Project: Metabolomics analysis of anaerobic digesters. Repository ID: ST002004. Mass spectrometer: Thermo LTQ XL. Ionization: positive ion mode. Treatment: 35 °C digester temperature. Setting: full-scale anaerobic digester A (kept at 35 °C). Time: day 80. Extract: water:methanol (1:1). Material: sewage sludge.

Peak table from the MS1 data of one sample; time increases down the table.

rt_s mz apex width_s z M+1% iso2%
462 268.103 1.8e4 25 - - -
462 419.276 1.7e4 94 - - -
462 196.952 1.5e4 15 - - -
463 64.015 1.9e5 52 - - -
463 114.091 1.5e4 30 - - -
463 668.408 1.1e4 7 - - -
463 151.096 8.8e3 30 - - -
464 178.125 1.2e4 19 - - -
464 111.091 1.1e4 40 - - -
464 326.067 1.1e4 34 - - -
465 389.713 1.8e4 21 - - -
465 370.735 1.5e4 12 - - -
465 96.921 1.1e4 21 - - -
466 379.248 3.5e4 11 2 41 -
466 117.113 1.8e4 7 - - -
466 761.394 1.6e4 13 - - -
466 668.404 1.3e4 13 - - -
466 306.263 9.5e3 57 - - -
466 336.192 8.7e3 6 - - -
467 344.254 2.1e4 18 - - -
467 247.144 2.0e4 12 - - -
467 81.987 1.8e4 17 - - -
467 438.379 1.1e4 7 - - -
467 358.367 9.7e3 20 - - -
468 740.464 1.9e4 13 - - -
468 371.237 8.3e3 8 - - -
469 287.116 9.0e4 19 - - -
469 507.328 8.3e3 12 - - -
469 160.107 1.8e4 5 - - -
469 268.102 1.4e4 19 - - -
469 329.153 1.1e4 4 - - -
469 105.042 1.0e4 22 - - -
469 232.190 9.4e3 35 - - -
469 381.199 8.5e3 9 - - -
470 79.989 4.1e5 4 - - -
470 712.433 1.1e4 27 - - -
470 356.352 9.0e3 11 - - -
471 165.109 1.2e5 19 - - -
471 233.128 9.9e3 8 - - -
471 680.517 8.9e3 11 - - -
471 189.032 8.2e3 19 - - -
472 286.119 2.5e4 13 - - -
472 153.090 1.7e4 13 - - -
472 82.970 8.7e3 17 - - -
472 107.055 8.1e3 9 - - -
473 325.073 1.1e4 22 - - -
473 392.748 1.1e4 20 - - -
473 784.490 9.2e3 11 - - -
473 225.134 8.4e3 4 - - -
473 358.287 7.8e3 7 - - -
473 97.075 7.6e3 13 - - -
474 102.074 2.7e4 32 - - -
474 368.752 9.4e3 6 - - -
474 101.067 8.6e3 11 - - -
475 401.261 5.9e4 14 2 31 -
475 192.141 3.0e4 14 - - -
475 146.093 1.6e4 30 - - -
476 60.044 3.9e5 13 - - -
476 411.726 2.9e4 12 2 42 -
476 180.138 2.6e4 8 - - -
476 267.170 2.0e4 7 - - -
476 414.322 1.6e4 13 - - -
477 288.117 1.0e4 17 - - -
477 390.765 8.9e3 7 - - -
477 422.190 1.0e4 8 - - -
478 77.071 7.7e3 12 - - -
479 112.896 1.5e4 13 - - -
479 59.061 1.4e4 10 - - -
479 124.088 9.3e3 11 - - -
479 164.118 8.3e3 9 - - -
479 164.098 7.9e3 8 - - -
480 263.142 1.7e4 22 - - -
480 334.274 1.2e4 12 - - -
480 146.980 1.2e4 11 - - -
481 453.342 7.8e4 9 2 39 -
481 81.044 9.4e3 69 - - -
482 245.185 1.5e5 14 1 13 -
482 472.315 6.6e4 8 2 58 -
482 164.106 5.3e4 15 - - -
482 138.091 2.0e4 8 - - -
482 286.107 1.7e4 51 - - -
482 387.246 1.5e4 12 - - -
482 114.091 1.5e4 17 - - -
482 286.122 1.5e4 9 - - -
482 475.324 1.1e4 9 - - -
482 473.319 8.8e3 5 - - -
483 120.966 2.1e4 12 - - -
483 100.112 1.2e4 8 - - -
483 123.087 9.6e3 14 - - -
483 500.380 9.3e3 7 - - -
483 123.096 9.0e3 9 - - -
483 483.311 8.9e3 11 - - -
484 397.711 1.3e4 11 - - -
484 97.076 1.2e4 30 - - -
484 412.778 1.0e4 12 2 49 -
485 60.044 3.9e5 9 - - -
485 165.109 1.3e5 14 - - -
485 423.274 5.3e4 13 2 45 -
485 433.739 3.5e4 11 2 50 -
485 109.076 2.9e4 12 - - -
485 81.988 2.2e4 13 - - -
485 253.085 1.5e4 50 - - -
485 402.313 1.1e4 8 - - -
485 95.060 1.1e4 17 - - -
486 164.113 4.3e4 13 - - -
486 295.165 1.4e4 22 - - -
486 107.054 1.1e4 11 - - -
486 358.367 7.9e3 10 - - -
486 309.180 1.6e4 6 - - -
486 424.327 8.6e3 10 - - -
487 434.791 1.3e4 11 - - -
487 422.267 9.9e3 9 - - -
488 316.223 1.5e4 14 - - -
488 199.180 1.0e4 59 - - -
489 64.015 2.3e5 10 - - -
489 466.217 1.1e4 5 - - -
490 445.287 6.7e4 13 2 39 -
490 455.752 2.6e4 10 2 51 -
490 178.122 1.8e4 14 - - -
490 100.112 1.0e4 16 - - -
490 288.253 9.0e3 8 - - -
490 249.126 8.8e3 5 - - -
491 445.788 2.5e4 11 - - -
491 409.259 2.0e4 21 - - -
491 468.304 1.0e4 17 - - -
491 384.082 9.5e3 7 - - -
491 439.332 9.2e3 8 - - -
491 459.350 8.7e3 8 - - -
491 454.346 8.5e3 22 - - -
491 482.405 8.4e3 12 - - -
492 400.254 9.2e3 10 - - -
492 356.352 7.6e3 14 - - -
493 266.157 1.4e4 36 - - -
493 237.123 1.2e4 16 - - -
493 166.113 9.5e3 23 - - -
493 567.327 8.7e3 7 - - -
494 202.180 3.6e4 17 1 16 -
494 330.239 1.6e4 15 - - -
494 446.339 8.7e3 8 - - -
495 164.103 1.8e4 13 - - -
495 164.102 2.3e4 12 - - -
495 114.091 1.5e4 46 - - -
495 104.107 1.3e4 30 - - -
495 263.178 1.1e4 7 - - -
495 507.328 1.1e4 8 - - -
495 468.353 9.6e3 7 - - -
495 325.069 9.5e3 10 - - -
495 391.284 8.9e3 31 - - -
495 83.060 8.6e3 5 - - -
496 60.044 3.7e5 9 - - -
496 164.171 1.3e4 31 - - -
496 452.201 8.5e3 6 - - -
496 493.822 8.3e3 11 - - -
497 431.272 2.2e4 21 - - -
497 419.724 1.5e4 24 - - -
497 239.139 1.3e4 5 - - -
497 112.896 1.3e4 18 - - -
497 288.116 1.1e4 22 - - -
497 346.233 9.2e3 30 - - -
498 334.045 1.2e4 10 - - -
498 614.428 1.1e4 12 - - -
498 107.055 9.4e3 26 - - -
498 355.024 8.4e3 4 - - -
499 477.765 2.2e4 15 2 82 -
499 422.267 1.0e4 9 - - -
499 126.127 8.7e3 9 - - -
500 350.068 6.4e4 33 - - -
500 467.301 4.8e4 11 2 49 -
500 196.952 2.0e4 22 - - -
500 431.773 1.2e4 13 - - -
500 449.216 1.2e4 8 - - -
500 150.094 9.8e3 34 - - -
501 165.109 1.7e5 15 - - -
501 335.038 1.1e4 20 - - -
501 585.407 9.2e3 11 - - -
501 124.088 7.8e3 11 - - -
502 333.042 1.1e5 28 - - -
503 60.063 2.0e4 11 - - -
503 488.230 7.9e3 18 - - -
504 88.075 6.7e4 62 - - -
504 166.113 1.1e4 23 - - -
504 231.170 1.1e5 16 1 10 -
504 441.737 1.3e4 20 - - -
504 326.068 1.2e4 9 - - -
504 515.835 1.1e4 11 - - -
504 401.275 9.7e3 21 - - -
504 444.280 8.4e3 17 - - -
504 165.115 8.2e3 28 - - -
505 370.998 2.2e4 25 - - -
505 527.366 1.3e4 10 - - -
506 489.313 4.9e4 13 2 52 -
506 499.778 3.0e4 16 2 58 -
506 81.987 2.5e4 20 - - -
506 330.264 2.0e4 7 - - -
506 249.126 1.1e4 7 - - -
506 522.843 8.5e3 4 - - -
506 177.142 8.5e3 4 - - -
506 254.157 8.2e3 30 - - -
506 182.031 8.1e3 11 - - -
507 118.086 9.4e4 35 - - -
